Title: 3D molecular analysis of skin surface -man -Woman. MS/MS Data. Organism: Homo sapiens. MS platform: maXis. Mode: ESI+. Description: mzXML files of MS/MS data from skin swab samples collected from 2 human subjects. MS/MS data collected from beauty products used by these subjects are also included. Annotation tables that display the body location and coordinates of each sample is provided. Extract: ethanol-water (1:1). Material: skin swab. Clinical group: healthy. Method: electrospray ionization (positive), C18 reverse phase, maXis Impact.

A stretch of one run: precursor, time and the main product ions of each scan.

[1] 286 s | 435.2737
135.123 (18), 167.062 (19), 169.116 (22), 171.107 (18), 182.036 (28), 245.078 (39), 246.091 (18), 249.151 (17), 265.180 (20), 296.133 (18), 302.759 (22), 316.685 (17), 337.201 (17), 338.247 (19), 366.432 (25), 375.225 (26), 389.164 (19), 391.125 (21), 416.344 (19), 432.440 (19), 433.255 (52), 435.271 (100)

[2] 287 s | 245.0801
105.998 (11), 111.107 (11), 119.022 (10), 154.055 (11), 155.069 (10), 159.123 (10), 163.112 (12), 171.071 (13), 178.057 (12), 182.085 (11), 182.972 (10), 183.123 (12), 199.169 (10), 204.915 (13), 208.083 (9), 224.021 (10), 225.089 (10), 225.184 (13), 231.112 (9), 242.852 (10), 243.162 (9), 245.078 (100)

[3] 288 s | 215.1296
81.953 (91), 105.054 (67), 105.090 (62), 141.951 (67), 155.062 (26), 156.065 (47), 162.084 (88), 171.045 (86), 173.063 (78), 195.112 (67), 195.140 (100), 195.226 (16), 196.106 (60), 213.138 (76)

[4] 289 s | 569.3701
110.996 (90), 171.131 (70), 192.091 (71), 215.133 (79), 219.104 (75), 221.135 (86), 222.033 (71), 233.074 (78), 251.166 (76), 301.186 (89), 308.794 (68), 318.150 (84), 319.155 (78), 354.167 (70), 387.157 (68), 399.256 (97), 411.437 (84), 443.180 (73), 447.156 (71), 550.446 (92), 566.372 (100), 567.317 (95)

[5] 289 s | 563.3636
102.066 (18), 124.051 (20), 150.101 (23), 225.113 (19), 229.135 (19), 239.792 (22), 274.188 (18), 323.862 (22), 362.205 (18), 373.141 (24), 381.200 (26), 387.408 (22), 388.231 (22), 395.143 (20), 404.991 (18), 405.216 (22), 459.291 (18), 543.302 (23), 549.344 (34), 556.303 (18), 561.329 (45), 563.361 (100)

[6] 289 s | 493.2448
145.931 (39), 146.097 (43), 171.102 (44), 175.035 (49), 205.003 (33), 207.037 (36), 224.006 (36), 333.172 (33), 342.087 (32), 360.139 (36), 369.104 (38), 377.119 (39), 437.233 (34), 451.015 (58), 451.425 (34), 473.292 (31), 475.246 (32), 477.262 (36), 490.297 (33), 491.241 (42), 491.277 (42), 493.243 (100)

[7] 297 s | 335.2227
129.050 (12), 131.013 (11), 133.129 (10), 138.021 (10), 191.143 (11), 194.978 (10), 207.137 (12), 209.055 (10), 233.281 (16), 234.160 (11), 262.001 (17), 273.125 (11), 280.085 (9), 280.231 (11), 285.151 (13), 290.248 (11), 314.779 (10), 323.654 (11), 327.165 (14), 331.224 (11), 333.195 (13), 335.221 (100)

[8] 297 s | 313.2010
109.097 (44), 123.042 (41), 123.082 (54), 125.093 (33), 149.061 (100), 161.138 (47), 199.043 (34), 220.993 (42), 223.108 (35), 226.084 (35), 237.118 (57), 265.927 (40), 276.202 (37), 279.060 (44), 280.258 (49), 281.950 (44), 293.206 (52), 295.233 (40), 298.278 (44), 311.128 (44), 311.168 (45), 311.205 (40)

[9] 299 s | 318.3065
110.094 (21), 125.097 (28), 135.118 (23), 155.104 (23), 161.052 (23), 162.865 (22), 169.189 (28), 175.045 (20), 229.024 (20), 259.174 (24), 276.133 (30), 277.205 (23), 280.192 (31), 280.269 (26), 282.269 (28), 287.144 (28), 291.239 (23), 298.275 (40), 299.183 (24), 302.299 (25), 316.282 (57), 318.308 (100)

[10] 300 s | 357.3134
113.996 (29), 116.043 (30), 135.005 (36), 137.092 (33), 141.092 (34), 180.089 (47), 209.078 (42), 235.142 (31), 239.160 (25), 246.973 (46), 254.246 (100), 267.106 (25), 281.259 (26), 287.093 (26), 291.188 (37), 302.230 (38), 313.280 (30), 315.203 (30), 347.186 (33), 355.242 (29), 355.275 (31), 357.313 (26)

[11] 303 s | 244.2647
97.066 (26), 116.034 (23), 120.078 (13), 143.108 (21), 159.115 (17), 164.084 (26), 171.024 (26), 207.169 (18), 214.101 (29), 221.008 (22), 225.068 (21), 227.118 (22), 229.153 (23), 232.103 (25), 242.291 (22), 244.265 (100)

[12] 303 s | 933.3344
120.082 (28), 161.072 (31), 224.116 (31), 225.038 (27), 229.090 (31), 232.091 (35), 277.076 (30), 304.281 (26), 309.165 (34), 529.363 (33), 546.343 (27), 573.305 (51), 631.259 (26), 706.095 (27), 765.329 (33), 834.319 (31), 857.582 (41), 860.686 (27), 907.736 (29), 926.353 (33), 930.428 (42), 933.327 (100)

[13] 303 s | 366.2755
97.927 (19), 143.857 (23), 149.008 (18), 149.129 (21), 189.167 (17), 225.122 (18), 229.099 (17), 239.215 (18), 243.122 (18), 285.144 (18), 289.218 (29), 292.085 (26), 304.987 (18), 305.094 (18), 305.167 (23), 315.669 (23), 319.190 (22), 321.255 (19), 322.666 (28), 333.248 (19), 364.222 (22), 366.274 (100)

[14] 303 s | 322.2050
97.064 (53), 131.002 (44), 140.037 (100), 140.978 (50), 151.925 (41), 160.133 (34), 197.132 (34), 207.106 (39), 224.954 (51), 241.121 (44), 242.003 (37), 244.166 (37), 247.079 (32), 279.233 (35), 284.972 (33), 286.119 (55), 304.945 (35), 306.176 (39), 307.201 (43), 310.138 (40), 312.164 (43), 320.194 (55)

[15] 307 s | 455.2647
122.035 (19), 125.100 (19), 127.062 (21), 197.093 (19), 243.165 (21), 273.148 (21), 284.053 (16), 306.292 (21), 338.171 (20), 356.139 (20), 361.160 (16), 361.651 (17), 380.179 (24), 385.224 (16), 401.251 (16), 409.703 (17), 414.778 (18), 435.275 (19), 439.266 (17), 453.322 (17), 453.364 (23), 455.261 (100)

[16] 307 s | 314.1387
85.945 (47), 110.073 (66), 115.037 (41), 149.013 (39), 149.061 (42), 187.978 (43), 188.981 (39), 195.100 (45), 210.124 (55), 213.042 (49), 217.099 (55), 221.035 (43), 221.180 (42), 227.062 (44), 250.252 (53), 254.251 (85), 295.196 (41), 298.271 (50), 299.248 (42), 299.275 (44), 312.189 (44), 314.138 (100)

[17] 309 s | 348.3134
165.120 (30), 185.045 (34), 198.131 (26), 203.039 (39), 203.155 (20), 229.017 (31), 233.123 (32), 245.065 (27), 247.242 (23), 282.171 (30), 285.178 (34), 287.178 (32), 301.117 (28), 301.175 (24), 304.948 (27), 312.296 (25), 313.326 (27), 316.940 (30), 330.307 (70), 333.208 (29), 346.299 (35), 348.316 (100)

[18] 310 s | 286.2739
100.071 (36), 139.073 (25), 149.010 (23), 173.157 (20), 193.999 (29), 213.196 (30), 222.986 (23), 225.140 (30), 228.999 (18), 233.098 (19), 235.210 (28), 240.007 (32), 240.236 (46), 243.004 (25), 245.000 (20), 263.026 (32), 265.112 (31), 266.176 (25), 267.207 (22), 268.262 (100), 269.280 (31), 284.224 (23)

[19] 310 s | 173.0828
117.052 (28), 147.083 (45), 153.125 (32), 173.079 (100)

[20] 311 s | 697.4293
171.097 (18), 229.135 (20), 237.222 (18), 240.081 (17), 260.181 (21), 276.999 (19), 279.120 (18), 312.030 (19), 421.239 (18), 435.238 (24), 445.986 (20), 451.281 (18), 489.310 (19), 505.220 (19), 534.306 (20), 560.601 (24), 574.554 (19), 679.434 (21), 683.413 (20), 695.144 (25), 695.395 (32), 697.422 (100)

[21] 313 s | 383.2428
96.078 (7), 121.849 (8), 132.984 (3), 152.104 (7), 181.015 (7), 193.154 (6), 218.053 (9), 224.090 (9), 230.116 (9), 270.035 (9), 273.111 (9), 322.027 (9), 327.237 (6), 328.390 (5), 331.115 (5), 364.316 (4), 366.238 (6), 370.095 (5), 381.222 (7), 381.259 (23), 383.241 (100)

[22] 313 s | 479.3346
130.033 (48), 167.078 (47), 205.128 (46), 218.185 (47), 219.749 (45), 221.094 (53), 247.098 (46), 313.195 (44), 320.297 (52), 330.268 (45), 365.191 (45), 367.149 (46), 372.906 (45), 376.292 (64), 389.199 (46), 394.221 (51), 395.119 (45), 447.893 (52), 460.250 (48), 461.259 (53), 477.265 (100), 477.366 (58)

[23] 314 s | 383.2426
107.052 (13), 139.007 (12), 147.810 (15), 170.026 (18), 177.113 (12), 179.172 (12), 188.139 (11), 199.003 (15), 266.147 (17), 288.985 (13), 324.320 (12), 325.148 (17), 327.175 (11), 334.655 (17), 336.226 (12), 349.961 (13), 355.185 (13), 358.155 (11), 363.246 (14), 381.172 (11), 381.259 (60), 383.238 (100)

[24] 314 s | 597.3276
135.090 (34), 193.076 (31), 213.115 (39), 227.121 (32), 263.204 (35), 286.276 (52), 309.263 (31), 314.803 (30), 332.198 (30), 375.069 (34), 379.209 (30), 413.202 (44), 421.161 (41), 437.187 (29), 465.225 (30), 467.722 (50), 476.136 (32), 481.269 (36), 482.178 (32), 494.315 (30), 559.366 (36), 597.332 (100)

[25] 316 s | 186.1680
87.927 (8), 114.093 (8), 128.104 (15), 128.170 (3), 136.098 (7), 142.118 (7), 159.970 (9), 168.134 (7), 168.969 (5), 170.149 (8), 183.939 (2), 186.167 (100)

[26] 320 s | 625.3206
138.140 (42), 174.130 (32), 199.127 (33), 199.175 (33), 217.134 (43), 227.121 (34), 259.042 (39), 271.115 (34), 313.230 (47), 321.677 (36), 342.157 (35), 346.255 (31), 437.266 (32), 485.295 (34), 540.984 (39), 569.414 (32), 600.350 (31), 619.910 (37), 622.312 (32), 623.284 (36), 623.353 (100), 625.317 (39)

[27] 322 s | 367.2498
134.038 (27), 143.087 (22), 158.080 (20), 180.159 (23), 183.136 (19), 228.235 (27), 234.139 (24), 267.151 (19), 268.265 (100), 297.131 (27), 310.275 (19), 316.203 (22), 318.149 (21), 325.127 (24), 329.111 (19), 331.089 (21), 337.051 (23), 341.241 (21), 345.215 (27), 349.195 (24), 365.141 (40), 365.286 (56)

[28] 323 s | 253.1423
99.928 (16), 111.021 (25), 171.133 (18), 176.219 (10), 195.140 (25), 207.080 (31), 212.111 (24), 213.923 (24), 219.133 (27), 219.224 (21), 220.127 (30), 224.126 (30), 251.172 (33), 251.201 (24), 253.142 (100)

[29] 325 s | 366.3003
123.113 (18), 126.101 (13), 135.007 (19), 223.131 (15), 230.076 (13), 236.049 (16), 238.074 (17), 252.239 (12), 265.184 (14), 266.202 (12), 297.203 (12), 305.052 (13), 314.891 (13), 325.213 (17), 345.104 (11), 346.344 (15), 348.276 (11), 349.187 (13), 349.232 (10), 364.272 (17), 364.332 (14), 366.296 (100)

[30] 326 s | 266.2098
123.115 (42), 123.133 (14), 129.983 (38), 138.995 (60), 145.043 (19), 145.098 (53), 167.974 (53), 195.003 (11), 205.043 (42), 225.014 (40), 230.287 (58), 231.139 (57), 231.203 (40), 234.111 (65), 235.105 (49), 247.141 (41), 249.189 (52), 252.910 (60), 261.911 (14), 266.213 (100)

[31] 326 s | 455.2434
134.993 (10), 204.152 (8), 220.148 (7), 255.047 (9), 271.223 (9), 285.248 (9), 290.099 (7), 319.211 (9), 321.245 (9), 321.277 (9), 323.228 (8), 335.114 (9), 336.120 (9), 351.217 (7), 386.995 (6), 390.205 (6), 412.333 (6), 422.269 (8), 435.163 (7), 453.151 (8), 453.274 (7), 455.239 (100)

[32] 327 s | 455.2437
115.035 (19), 130.072 (17), 193.112 (21), 226.950 (18), 260.241 (21), 267.122 (20), 293.171 (17), 300.060 (19), 310.260 (19), 341.240 (19), 344.048 (21), 369.260 (29), 381.226 (17), 414.283 (21), 415.239 (24), 434.714 (20), 437.253 (18), 452.219 (18), 453.168 (21), 453.248 (31), 453.297 (24), 455.243 (100)

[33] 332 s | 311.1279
88.061 (31), 123.075 (22), 126.029 (25), 142.936 (60), 144.938 (24), 149.058 (34), 159.118 (20), 193.124 (24), 227.973 (20), 234.203 (21), 243.078 (20), 254.152 (22), 265.219 (31), 268.256 (95), 269.267 (18), 276.966 (21), 277.142 (27), 295.235 (23), 309.165 (21), 309.196 (20), 309.238 (20), 311.129 (100)

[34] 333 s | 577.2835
90.071 (15), 142.941 (13), 144.930 (13), 155.012 (11), 201.185 (10), 278.007 (12), 295.237 (9), 305.171 (19), 311.125 (100), 312.131 (10), 315.227 (13), 325.066 (11), 337.088 (10), 337.112 (10), 352.154 (19), 398.246 (10), 399.212 (11), 443.301 (10), 516.299 (9), 543.310 (10), 575.347 (10), 575.424 (10)

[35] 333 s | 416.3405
156.061 (13), 169.031 (14), 177.089 (6), 178.961 (7), 204.123 (11), 277.898 (12), 281.189 (12), 293.216 (13), 309.105 (12), 313.199 (11), 323.260 (11), 327.179 (10), 357.259 (7), 361.277 (12), 364.127 (7), 365.263 (9), 389.400 (6), 396.303 (8), 397.143 (8), 401.247 (10), 414.284 (11), 416.339 (100)

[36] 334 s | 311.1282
127.075 (10), 127.877 (13), 135.047 (12), 142.940 (27), 153.088 (11), 159.115 (10), 175.143 (9), 210.176 (8), 211.123 (10), 212.131 (8), 223.001 (10), 233.196 (10), 238.216 (9), 259.735 (13), 268.259 (10), 276.195 (6), 292.194 (9), 295.192 (7), 309.126 (8), 309.193 (8), 309.228 (10), 311.125 (100)

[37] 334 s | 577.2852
113.881 (20), 119.090 (22), 155.109 (19), 168.106 (20), 191.176 (18), 225.074 (18), 265.181 (19), 267.158 (18), 311.125 (100), 312.126 (50), 313.119 (18), 330.152 (22), 337.187 (17), 365.153 (18), 389.266 (17), 399.240 (18), 434.653 (19), 481.217 (23), 488.303 (17), 547.270 (22), 574.373 (18), 575.315 (32)

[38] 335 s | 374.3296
105.045 (2), 117.089 (2), 138.131 (2), 188.994 (2), 213.051 (2), 240.087 (2), 240.229 (2), 240.775 (2), 254.095 (2), 255.232 (16), 256.233 (9), 256.273 (2), 293.209 (2), 299.265 (3), 313.121 (2), 330.011 (2), 333.015 (2), 355.306 (2), 359.256 (2), 360.436 (2), 372.319 (2), 374.327 (100)

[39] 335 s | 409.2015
91.050 (13), 201.999 (11), 209.173 (8), 219.133 (10), 237.139 (8), 256.164 (11), 259.052 (8), 273.246 (13), 293.171 (9), 311.131 (9), 335.213 (12), 338.343 (9), 348.069 (11), 357.244 (10), 366.157 (12), 391.204 (8), 391.295 (13), 398.902 (11), 401.195 (13), 406.213 (10), 407.238 (14), 409.201 (100)

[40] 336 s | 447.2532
135.067 (90), 154.965 (85), 191.080 (58), 191.105 (87), 201.146 (60), 234.946 (90), 237.142 (73), 246.082 (68), 312.157 (92), 349.176 (78), 363.208 (92), 367.129 (70), 379.108 (73), 384.123 (100), 397.679 (98), 400.139 (83), 400.665 (68), 406.145 (67), 425.190 (67), 445.106 (65), 445.251 (60), 445.291 (80)

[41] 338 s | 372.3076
107.085 (26), 113.979 (24), 127.115 (31), 172.093 (19), 198.033 (21), 199.133 (32), 239.034 (28), 243.793 (27), 254.952 (20), 255.233 (63), 268.264 (100), 269.268 (40), 286.012 (25), 311.180 (23), 313.245 (20), 320.236 (20), 325.170 (23), 330.167 (21), 355.921 (20), 368.744 (21), 370.210 (20), 372.310 (74)

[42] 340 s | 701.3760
207.031 (15), 223.054 (16), 247.160 (19), 267.152 (16), 312.132 (19), 350.159 (15), 357.293 (16), 371.923 (21), 387.207 (20), 399.252 (15), 409.179 (18), 430.951 (16), 469.286 (17), 542.299 (16), 554.313 (19), 595.838 (16), 598.333 (15), 604.375 (16), 610.384 (17), 629.281 (17), 699.456 (23), 701.375 (100)

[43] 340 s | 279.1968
95.088 (100), 113.092 (78), 130.890 (78), 136.947 (73), 179.142 (20), 217.196 (58), 236.242 (87), 238.081 (62), 243.069 (64), 243.175 (69), 243.209 (65), 249.120 (75), 257.242 (78), 261.142 (84), 261.182 (55), 263.198 (82), 263.219 (75), 265.245 (67), 277.219 (89)

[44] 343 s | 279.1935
135.005 (31), 135.118 (33), 147.179 (12), 153.090 (31), 172.027 (28), 219.068 (34), 219.098 (29), 231.206 (32), 233.190 (33), 240.096 (16), 263.198 (36), 264.232 (31), 277.139 (25), 277.188 (39), 279.194 (100)

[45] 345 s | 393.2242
99.138 (78), 109.065 (81), 110.065 (65), 112.028 (68), 135.003 (59), 167.037 (54), 183.031 (53), 205.049 (66), 250.876 (65), 261.798 (72), 295.182 (60), 311.128 (100), 315.026 (68), 317.064 (63), 337.999 (53), 350.181 (63), 360.687 (59), 373.207 (74), 377.231 (54), 391.196 (59), 391.236 (50), 391.268 (88)

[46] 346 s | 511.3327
114.113 (13), 115.042 (15), 166.079 (16), 167.877 (12), 181.023 (13), 201.008 (13), 255.178 (13), 257.224 (13), 267.080 (13), 267.157 (100), 268.169 (16), 269.212 (12), 293.179 (15), 324.966 (13), 333.183 (14), 351.179 (12), 400.315 (14), 418.304 (14), 430.200 (14), 475.321 (14), 508.250 (19), 509.240 (14)

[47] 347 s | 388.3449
110.100 (21), 111.120 (16), 131.091 (21), 144.122 (18), 161.090 (24), 186.994 (19), 209.159 (22), 217.126 (26), 225.226 (21), 231.122 (22), 267.155 (21), 269.247 (37), 278.144 (24), 302.009 (21), 323.124 (20), 327.253 (14), 328.253 (22), 350.297 (19), 366.181 (15), 368.206 (24), 386.335 (57), 388.342 (100)

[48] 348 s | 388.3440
95.086 (29), 163.071 (24), 173.113 (18), 188.134 (23), 251.172 (17), 257.773 (16), 269.246 (28), 270.248 (22), 272.030 (22), 288.103 (23), 309.123 (22), 312.238 (18), 317.192 (18), 327.249 (21), 341.175 (21), 348.262 (18), 356.188 (22), 358.204 (27), 365.203 (20), 386.213 (21), 386.328 (32), 388.340 (100)

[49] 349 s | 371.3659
95.076 (34), 107.083 (49), 111.046 (49), 168.979 (53), 179.137 (36), 209.116 (32), 211.150 (34), 217.134 (45), 223.102 (38), 229.090 (42), 268.265 (100), 269.244 (32), 282.274 (68), 299.138 (35), 300.106 (41), 309.147 (31), 310.202 (34), 344.229 (45), 360.207 (43), 369.183 (35), 369.260 (52), 371.366 (58)

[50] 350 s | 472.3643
146.104 (11), 214.174 (10), 222.006 (11), 236.149 (70), 255.159 (10), 273.049 (11), 321.206 (13), 336.168 (11), 359.037 (15), 369.127 (12), 375.120 (15), 411.368 (11), 414.012 (11), 415.033 (14), 427.245 (11), 454.361 (18), 456.394 (10), 469.161 (15), 469.312 (13), 470.140 (11), 470.330 (10), 472.365 (100)

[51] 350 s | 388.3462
107.085 (40), 144.095 (27), 146.073 (40), 225.056 (42), 239.138 (25), 253.138 (42), 269.247 (58), 282.231 (31), 286.136 (37), 292.947 (40), 301.182 (27), 309.210 (34), 313.156 (45), 316.663 (42), 343.679 (39), 349.176 (45), 354.312 (25), 358.744 (47), 366.722 (26), 369.226 (27), 386.288 (36), 386.325 (100)

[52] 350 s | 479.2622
120.008 (70), 137.020 (67), 138.981 (77), 162.104 (96), 210.872 (93), 214.934 (77), 222.137 (100), 223.947 (79), 259.216 (70), 270.290 (67), 324.191 (84), 347.178 (72), 367.088 (91), 371.221 (84), 373.214 (74), 387.019 (74), 389.211 (68), 405.207 (72), 420.252 (75), 445.289 (70), 447.712 (77), 459.760 (89)

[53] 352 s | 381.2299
133.012 (9), 153.167 (9), 169.015 (8), 190.901 (2), 208.098 (5), 212.134 (9), 222.089 (10), 224.934 (2), 227.064 (10), 234.163 (8), 289.151 (8), 311.103 (1), 316.164 (9), 319.215 (6), 327.122 (8), 332.228 (5), 340.231 (3), 379.239 (13), 379.333 (4), 381.225 (100)

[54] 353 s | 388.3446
110.971 (12), 121.103 (11), 122.097 (7), 158.018 (7), 168.047 (8), 201.121 (9), 219.054 (9), 224.740 (9), 244.070 (9), 256.085 (9), 269.249 (34), 270.252 (12), 289.161 (7), 296.298 (7), 300.372 (10), 323.654 (8), 339.167 (8), 341.164 (7), 367.172 (9), 386.323 (8), 386.351 (8), 388.344 (100)

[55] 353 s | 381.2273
109.065 (22), 134.998 (16), 137.045 (21), 165.095 (19), 198.053 (17), 215.052 (16), 271.099 (20), 280.112 (21), 321.178 (18), 324.227 (16), 325.185 (18), 335.188 (16), 336.187 (21), 341.091 (17), 345.005 (15), 345.209 (20), 378.137 (16), 378.346 (18), 379.175 (22), 379.248 (32), 379.357 (19), 381.228 (100)

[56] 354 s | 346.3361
131.002 (24), 139.146 (19), 147.114 (29), 164.074 (17), 240.251 (22), 245.087 (18), 245.193 (17), 247.013 (23), 253.204 (17), 253.227 (11), 261.116 (24), 310.300 (14), 326.704 (9), 329.246 (20), 329.332 (22), 341.819 (19), 344.362 (20), 346.331 (100)

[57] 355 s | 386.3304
96.993 (11), 107.087 (13), 213.071 (7), 225.035 (9), 227.055 (10), 230.130 (8), 237.909 (7), 241.932 (14), 265.142 (9), 270.241 (12), 293.192 (8), 296.249 (11), 297.292 (9), 298.766 (11), 301.331 (15), 308.203 (11), 327.250 (8), 344.152 (11), 367.206 (11), 370.938 (10), 384.192 (10), 386.326 (100)

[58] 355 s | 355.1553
135.114 (5), 142.937 (6), 151.112 (5), 159.201 (6), 165.121 (6), 167.070 (5), 291.188 (6), 294.215 (5), 299.203 (5), 301.276 (7), 313.175 (8), 314.182 (6), 322.312 (6), 329.202 (5), 331.673 (5), 332.304 (6), 333.183 (7), 337.323 (7), 338.335 (5), 339.347 (8), 353.297 (12), 355.152 (100)

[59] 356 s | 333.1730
148.959 (8), 168.126 (13), 171.136 (8), 191.088 (7), 192.160 (7), 215.136 (10), 215.855 (8), 219.207 (8), 235.215 (7), 236.199 (8), 237.225 (10), 253.218 (100), 254.220 (36), 255.220 (9), 256.228 (9), 272.237 (8), 290.153 (8), 293.202 (4), 313.187 (6), 325.188 (10), 328.138 (6), 331.182 (15)

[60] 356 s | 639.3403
126.105 (21), 152.082 (18), 175.161 (22), 197.135 (18), 205.100 (27), 223.128 (20), 253.214 (62), 328.206 (25), 332.202 (19), 333.158 (21), 349.137 (18), 355.153 (19), 358.358 (19), 384.233 (20), 428.200 (21), 464.243 (20), 509.326 (19), 569.338 (18), 636.360 (28), 636.868 (20), 637.363 (28), 639.346 (100)

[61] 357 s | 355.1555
144.962 (7), 148.072 (7), 171.024 (7), 226.186 (6), 230.079 (8), 264.232 (8), 279.233 (6), 293.216 (9), 295.278 (7), 296.289 (7), 299.203 (8), 312.196 (7), 313.193 (8), 313.241 (9), 313.297 (8), 313.801 (6), 329.137 (8), 338.338 (13), 351.964 (10), 353.227 (7), 353.296 (10), 355.153 (100)

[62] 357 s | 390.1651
223.137 (29), 225.153 (29), 243.169 (31), 244.178 (32), 255.227 (30), 268.151 (31), 310.163 (36), 330.265 (31), 349.076 (28), 349.136 (100), 350.062 (48), 350.145 (37), 350.179 (34), 351.120 (29), 358.136 (30), 367.152 (76), 369.145 (64), 376.115 (28), 386.092 (34), 387.315 (29), 388.246 (27), 388.340 (90)

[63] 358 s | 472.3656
199.152 (65), 215.191 (98), 223.134 (63), 225.155 (82), 237.157 (79), 243.161 (81), 259.065 (66), 271.253 (63), 276.146 (61), 277.212 (77), 281.182 (63), 323.249 (66), 349.137 (79), 367.152 (79), 369.150 (63), 372.154 (63), 390.162 (74), 412.152 (68), 425.305 (100), 428.183 (66), 451.239 (69), 469.282 (63)
